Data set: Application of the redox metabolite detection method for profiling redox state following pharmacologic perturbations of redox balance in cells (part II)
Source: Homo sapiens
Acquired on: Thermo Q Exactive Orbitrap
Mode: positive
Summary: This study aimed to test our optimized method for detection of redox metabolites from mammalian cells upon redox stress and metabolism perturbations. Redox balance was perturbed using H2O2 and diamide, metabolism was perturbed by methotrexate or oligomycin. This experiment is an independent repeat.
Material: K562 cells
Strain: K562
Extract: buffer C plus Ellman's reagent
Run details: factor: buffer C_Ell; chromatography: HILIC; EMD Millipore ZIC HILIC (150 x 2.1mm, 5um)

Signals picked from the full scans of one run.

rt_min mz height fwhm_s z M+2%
2.52 125.107 2.3e5 17 - -
2.52 123.091 2.0e5 22 - -
2.52 340.267 1.9e5 22 - -
2.52 181.026 1.6e5 9 - -
2.52 172.097 1.1e5 13 - -
2.52 179.106 1.0e5 15 - -
2.52 369.351 9.1e4 9 - -
2.52 74.113 8.8e4 11 - -
2.52 143.154 8.7e4 9 - -
2.56 402.357 8.9e5 43 - -
2.56 152.047 4.1e5 56 - -
2.56 798.537 2.7e5 37 - -
2.56 183.078 1.1e5 15 - -
2.56 776.552 1.1e5 9 - -
2.56 560.469 9.6e4 19 - -
2.56 194.117 9.2e4 11 - -
2.60 339.263 9.4e5 34 - -
2.60 431.036 3.6e5 19 - -
2.60 125.071 2.9e5 11 - -
2.60 431.383 2.8e5 37 - -
2.60 154.044 1.7e5 22 - -
2.60 191.164 1.7e5 22 - -
2.60 372.065 1.6e5 19 - -
2.60 251.000 1.5e5 19 - -
2.60 358.233 1.4e5 22 - -
2.60 482.404 1.2e5 9 - -
2.60 147.091 1.1e5 9 - -
2.60 182.165 1.0e5 11 - -
2.60 462.145 8.7e4 9 - -
2.63 372.096 4.1e5 13 - -
2.63 172.115 3.2e5 39 - -
2.63 87.623 2.8e5 9 - -
2.63 425.137 2.7e5 11 - -
2.63 122.096 2.6e5 43 - -
2.63 129.138 2.1e5 30 - -
2.63 72.081 1.6e5 17 - -
2.63 619.161 1.5e5 26 - -
2.63 75.093 1.4e5 15 - -
2.63 313.175 1.4e5 11 - -
2.63 476.394 9.5e4 13 - -
2.67 89.060 8.0e5 11 - -
2.67 170.045 5.0e5 6 - -
2.67 138.102 4.3e5 88 - -
2.67 260.185 3.8e5 15 - -
2.67 268.960 2.5e5 17 - -
2.67 568.991 2.1e5 17 - -
2.67 279.101 1.6e5 28 - -
2.67 111.091 1.6e5 22 - -
2.74 130.086 8.9e5 15 - -
2.74 515.169 6.1e5 22 - -
2.74 249.205 4.4e5 19 - -
2.78 86.071 8.9e5 15 - -
2.78 130.057 8.9e5 15 - -
2.78 90.055 5.9e5 6 - -
2.78 304.299 4.9e5 17 - -
2.78 304.197 3.6e5 9 - -
2.81 152.043 5.8e5 11 - -
2.81 175.436 4.9e5 15 - -
2.81 174.804 4.9e5 15 - -
2.85 103.074 6.2e5 11 - -
2.85 175.161 4.6e5 6 - -
2.85 130.077 3.6e5 11 - -
2.88 237.196 3.9e5 39 - -
2.88 87.398 2.7e5 28 - -
2.88 835.603 2.6e5 28 - -
2.92 811.602 3.9e5 28 - -
2.92 403.360 2.5e5 11 - -
2.92 356.279 2.5e5 85 - -
2.92 75.093 1.5e5 11 - -
2.95 84.509 8.9e5 15 - -
2.95 83.060 7.4e5 11 - -
2.95 809.586 5.0e5 26 - -
2.95 748.613 4.5e5 52 - -
2.95 836.612 4.2e5 26 - -
2.95 84.620 3.9e5 32 - -
2.95 158.154 3.7e5 71 - -
2.95 360.362 3.5e5 24 - -
2.95 806.568 3.4e5 30 1 -
2.95 178.122 3.3e5 37 - -
2.95 773.622 3.1e5 32 - -
2.95 768.586 3.0e5 26 - -
2.95 87.399 2.9e5 26 - -
2.95 704.522 2.7e5 28 - -
2.95 719.540 2.6e5 13 - -
2.95 185.165 2.2e5 39 - -
2.95 144.138 2.2e5 41 - -
2.95 81.394 1.9e5 24 - -
2.95 87.511 1.5e5 26 - -
2.95 514.931 1.4e5 11 - -
2.95 838.625 1.2e5 22 - -
2.95 82.954 9.6e4 13 - -
2.99 155.081 8.2e5 11 - -
2.99 720.588 7.2e5 58 1 -
2.99 180.065 4.9e5 13 - -
2.99 174.055 4.4e5 11 - -
2.99 249.184 3.4e5 107 - -
2.99 787.664 3.4e5 30 - -
2.99 692.556 2.9e5 28 1 -
2.99 731.604 2.7e5 28 - -
2.99 105.033 2.7e5 9 - -
2.99 794.602 2.3e5 24 - -
2.99 792.588 2.2e5 19 - -
2.99 244.263 2.2e5 32 - -
2.99 279.101 2.1e5 75 - -
2.99 756.549 2.1e5 13 - -
2.99 708.542 1.9e5 24 - -
2.99 832.583 1.8e5 47 - -
2.99 678.504 1.8e5 26 - -
2.99 764.600 1.7e5 19 - -
2.99 176.070 1.6e5 39 - -
2.99 84.285 9.3e4 19 - -
3.03 129.075 6.1e5 11 - -
3.03 268.960 4.6e5 26 - -
3.03 425.137 4.5e5 13 - -
3.03 190.050 4.4e5 11 - -
3.03 124.052 3.7e5 11 - -
3.03 770.602 2.6e5 30 - -
3.03 842.660 2.5e5 45 - -
3.03 391.283 2.3e5 39 - -
3.03 813.620 2.3e5 30 - -
3.03 798.538 1.9e5 9 - -
3.03 728.557 1.5e5 17 - -
3.03 330.165 1.5e5 17 - -
3.03 128.953 1.2e5 17 - -
3.03 203.139 7.5e4 11 - -
3.03 74.060 7.2e4 17 - -
3.03 78.174 7.1e4 9 - -
3.03 87.734 6.5e4 9 - -
3.06 417.020 9.9e5 15 1 -
3.06 263.095 6.0e5 15 - -
3.06 719.575 4.7e5 37 - -
3.06 234.076 4.3e5 32 - -
3.06 785.650 2.9e5 43 - -
3.06 436.341 2.3e5 41 - -
3.06 766.571 2.0e5 22 - -
3.06 716.557 2.0e5 37 - -
3.06 736.574 1.9e5 24 - -
3.06 760.654 1.6e5 28 - -
3.06 610.182 1.4e5 34 - -
3.06 462.146 1.2e5 43 - -
3.06 136.021 1.2e5 30 - -
3.06 490.109 1.1e5 9 - -
3.06 215.139 9.9e4 11 - -
3.06 195.101 9.1e4 32 - -
3.06 172.169 8.3e4 26 - -
3.06 790.561 8.1e4 9 - -
3.10 146.980 7.7e5 19 - -
3.10 252.109 2.5e5 26 - -
3.10 187.126 2.0e5 68 - -
3.10 129.138 1.8e5 19 - -
3.10 116.070 1.2e5 37 - -
3.10 633.175 1.1e5 13 - -
3.10 147.091 1.1e5 15 - -
3.10 325.142 1.1e5 34 - -
3.10 149.013 8.8e4 13 - -
3.10 432.387 8.3e4 34 - -
3.10 103.131 6.3e4 24 - -
3.13 104.082 4.1e5 13 - -
3.13 161.103 2.8e5 13 - -
3.13 170.092 2.5e5 15 - -
3.13 163.133 2.0e5 81 - -
3.13 179.103 2.0e5 13 - -
3.13 103.955 1.4e5 17 - -
3.13 367.095 1.4e5 15 - -
3.13 749.619 1.3e5 30 - -
3.13 170.117 9.9e4 15 - -
3.13 97.040 8.1e4 9 - -
3.13 751.543 7.4e4 9 - -
3.17 84.508 7.9e5 13 - -
3.17 156.065 3.6e5 58 - -
3.17 760.638 2.1e5 22 - -
3.17 775.637 2.0e5 51 - -
3.17 154.044 1.7e5 77 - -
3.17 690.541 1.7e5 24 - -
3.17 840.644 1.6e5 26 - -
3.17 412.153 1.5e5 17 - -
3.17 355.086 1.3e5 9 - -
3.17 532.439 1.2e5 34 - -
3.17 722.594 1.0e5 11 - -
3.17 799.667 9.4e4 9 - -
3.17 171.185 9.3e4 26 - -
3.17 684.201 9.2e4 13 - -
3.17 186.009 9.1e4 9 - -
3.17 371.100 8.8e4 19 - -
3.17 304.084 8.3e4 9 - -
3.17 228.123 7.2e4 11 - -
3.17 364.136 7.2e4 17 - -
3.21 239.175 4.6e5 17 1 -
3.21 399.026 2.4e5 15 - -
3.21 141.066 2.2e5 11 - -
3.21 400.120 2.1e5 13 - -
3.21 377.044 2.0e5 15 - -
3.21 560.469 1.6e5 56 - -
3.21 791.624 1.5e5 22 - -
3.21 372.065 1.5e5 47 - -
3.21 286.162 1.4e5 15 - -
3.21 128.070 1.3e5 13 - -
3.21 158.165 1.3e5 32 - -
3.21 144.065 1.2e5 22 - -
3.21 252.997 8.9e4 24 - -
